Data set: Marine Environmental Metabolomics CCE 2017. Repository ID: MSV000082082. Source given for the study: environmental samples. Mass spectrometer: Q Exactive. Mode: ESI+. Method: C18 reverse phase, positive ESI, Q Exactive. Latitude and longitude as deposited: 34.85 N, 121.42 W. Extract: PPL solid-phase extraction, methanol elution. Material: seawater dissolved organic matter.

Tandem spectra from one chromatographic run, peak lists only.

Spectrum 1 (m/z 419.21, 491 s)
95.086, 18
107.086, 21
119.086, 29
121.101, 20
133.101, 19
145.102, 19
157.102, 19
260.237, 32
327.123, 19
341.176, 21
359.187, 18
387.143, 20
401.199, 22
419.210, 100

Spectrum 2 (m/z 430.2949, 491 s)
81.070, 13
93.070, 12
95.049, 15
96.081, 81
107.085, 12
109.065, 18
112.076, 77
119.085, 13
121.065, 11
121.101, 11
133.101, 13
381.152, 13
394.275, 12
430.296, 100

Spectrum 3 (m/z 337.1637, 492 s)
119.086, 24
159.117, 27
171.117, 31
175.112, 27
199.112, 25
217.122, 37
231.138, 34
245.117, 25
259.133, 49
277.143, 27
305.138, 25
319.154, 30
319.191, 24
337.163, 100

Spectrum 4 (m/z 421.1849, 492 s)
107.086, 9
241.124, 9
255.139, 9
269.118, 11
283.134, 11
301.141, 10
311.128, 10
329.140, 9
343.155, 13
371.150, 9
389.161, 13
403.176, 9
403.215, 9
421.187, 100

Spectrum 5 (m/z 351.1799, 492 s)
95.085, 28
155.107, 39
171.117, 29
203.106, 28
213.127, 27
217.122, 30
231.138, 35
245.153, 36
255.138, 27
273.149, 52
301.143, 29
319.154, 36
333.170, 48
351.179, 100

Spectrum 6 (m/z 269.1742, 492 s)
107.085, 6
121.101, 4
135.080, 3
147.117, 3
149.096, 3
149.132, 5
163.148, 4
165.127, 14
173.133, 4
177.091, 3
191.143, 12
209.154, 100
251.164, 41
269.175, 5

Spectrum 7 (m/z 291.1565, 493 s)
157.101, 8
171.117, 8
175.112, 7
185.132, 7
189.127, 6
213.128, 8
217.122, 8
231.101, 8
231.138, 10
245.153, 8
259.132, 8
273.148, 10
273.184, 9
291.157, 100

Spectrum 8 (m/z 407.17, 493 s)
107.086, 13
145.101, 11
171.117, 11
241.123, 12
255.139, 12
269.117, 12
311.163, 12
329.138, 12
329.174, 16
357.170, 11
375.140, 18
375.182, 11
389.195, 13
407.167, 100

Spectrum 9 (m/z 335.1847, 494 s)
173.133, 8
177.091, 10
215.143, 10
243.138, 10
247.096, 15
257.153, 10
271.169, 9
275.128, 9
275.160, 8
285.148, 10
289.179, 8
303.158, 100
317.174, 10
335.184, 90

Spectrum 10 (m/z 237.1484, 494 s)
107.086, 14
121.101, 13
123.080, 24
133.101, 12
137.096, 17
149.133, 14
159.117, 17
161.096, 15
177.091, 12
177.127, 23
179.107, 100
195.138, 26
219.138, 19
237.148, 80

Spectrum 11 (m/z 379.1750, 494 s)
157.101, 15
171.116, 15
199.112, 17
213.127, 17
227.107, 17
241.123, 23
259.132, 19
273.148, 16
301.143, 23
319.154, 16
329.139, 17
347.149, 26
361.161, 17
379.173, 100

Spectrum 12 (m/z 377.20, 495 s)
197.133, 25
215.107, 26
243.137, 28
257.118, 31
281.153, 26
285.148, 27
299.164, 38
313.179, 25
317.138, 29
317.175, 30
345.133, 25
345.170, 37
359.186, 38
377.196, 100

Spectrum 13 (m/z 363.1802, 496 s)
143.070, 29
197.132, 21
225.129, 23
229.123, 20
243.137, 24
257.153, 24
271.168, 21
285.148, 40
299.164, 23
303.159, 31
317.175, 25
331.154, 27
345.169, 39
363.180, 100

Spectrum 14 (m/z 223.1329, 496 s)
83.086, 29
107.086, 83
119.085, 32
121.101, 47
125.096, 42
135.117, 28
145.101, 40
149.096, 45
163.075, 28
163.112, 86
181.123, 46
191.107, 35
205.122, 33
223.132, 100

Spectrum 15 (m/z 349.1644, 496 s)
173.096, 19
183.117, 18
185.133, 18
215.107, 21
229.123, 29
243.138, 21
257.118, 18
271.134, 25
271.166, 21
289.142, 31
317.138, 19
331.153, 22
331.190, 23
349.163, 100

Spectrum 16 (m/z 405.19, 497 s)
95.086, 11
119.086, 13
123.081, 10
133.101, 13
225.127, 12
267.138, 16
281.153, 11
299.164, 13
327.159, 19
345.170, 13
359.186, 10
373.168, 15
387.176, 14
405.190, 100

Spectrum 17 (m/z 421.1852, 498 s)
121.101, 57
157.101, 53
171.117, 54
173.096, 62
187.112, 51
243.138, 60
271.132, 53
285.148, 79
313.144, 100
327.159, 59
331.155, 54
345.170, 86
373.163, 73
391.180, 67

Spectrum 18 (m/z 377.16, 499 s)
119.086, 12
157.101, 13
211.112, 12
229.122, 12
243.138, 26
271.167, 14
281.154, 12
285.148, 14
299.164, 19
313.180, 12
327.159, 14
345.170, 15
359.186, 22
377.157, 100

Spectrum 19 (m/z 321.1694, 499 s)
159.117, 21
173.096, 21
173.133, 22
187.112, 20
201.091, 22
201.128, 30
215.107, 22
229.123, 25
243.138, 26
261.148, 31
275.164, 24
289.143, 24
303.158, 36
321.169, 100

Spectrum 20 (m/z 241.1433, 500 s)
107.086, 37
119.085, 18
121.101, 96
123.080, 15
125.096, 44
135.117, 100
145.101, 18
159.117, 15
163.112, 51
177.127, 24
181.122, 36
205.122, 53
223.133, 36
241.143, 68

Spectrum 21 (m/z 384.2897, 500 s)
95.085, 6
105.070, 3
107.086, 8
122.096, 16
133.101, 2
275.127, 2
289.143, 3
303.158, 2
307.155, 3
335.148, 4
349.165, 2
366.279, 11
367.174, 2
384.290, 100

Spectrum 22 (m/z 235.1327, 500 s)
105.070, 10
119.085, 10
133.101, 18
137.096, 12
147.080, 12
147.117, 12
157.101, 10
161.096, 50
175.075, 10
175.112, 32
203.106, 35
207.138, 23
217.123, 13
235.133, 100

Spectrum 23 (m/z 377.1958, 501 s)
157.101, 25
173.096, 28
225.127, 26
239.143, 26
243.137, 38
271.167, 31
281.153, 27
285.148, 34
299.127, 28
299.163, 45
327.159, 30
345.164, 25
359.185, 44
377.195, 100

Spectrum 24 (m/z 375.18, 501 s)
171.117, 10
235.131, 10
255.139, 12
269.153, 13
283.137, 10
283.169, 10
297.148, 19
297.184, 10
315.158, 16
329.175, 9
343.154, 16
357.172, 11
357.206, 9
375.178, 100

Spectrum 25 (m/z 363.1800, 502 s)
119.086, 20
173.096, 20
229.122, 20
238.253, 25
239.143, 21
243.137, 24
257.153, 26
285.148, 37
299.163, 23
303.159, 28
317.175, 24
331.154, 29
345.170, 30
363.180, 100

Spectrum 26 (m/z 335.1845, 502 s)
119.086, 25
157.101, 24
171.117, 26
215.107, 31
229.122, 23
243.138, 26
257.153, 35
275.128, 27
275.161, 23
285.148, 30
303.122, 30
303.159, 52
317.174, 31
335.184, 100

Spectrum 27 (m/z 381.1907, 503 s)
157.101, 72
173.096, 89
187.112, 69
215.108, 77
229.122, 93
243.137, 98
257.153, 74
261.149, 70
271.133, 83
285.148, 82
289.143, 85
303.158, 87
331.153, 100
349.165, 92

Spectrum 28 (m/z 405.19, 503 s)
107.086, 11
119.086, 12
131.086, 11
267.138, 18
271.133, 11
299.164, 10
313.143, 10
327.159, 17
341.212, 13
345.170, 11
373.164, 18
387.174, 13
387.223, 14
405.189, 100

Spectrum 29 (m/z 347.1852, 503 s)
107.086, 19
133.101, 19
157.101, 20
171.117, 21
199.112, 19
241.122, 18
255.139, 21
269.119, 20
269.153, 22
283.169, 24
287.164, 28
301.179, 27
329.175, 41
347.185, 100

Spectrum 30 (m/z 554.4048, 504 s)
95.086, 3
107.085, 3
121.101, 3
156.102, 12
238.181, 7
294.207, 5
312.217, 8
444.346, 9
447.346, 3
462.358, 6
500.374, 5
518.384, 17
536.395, 20
554.406, 100
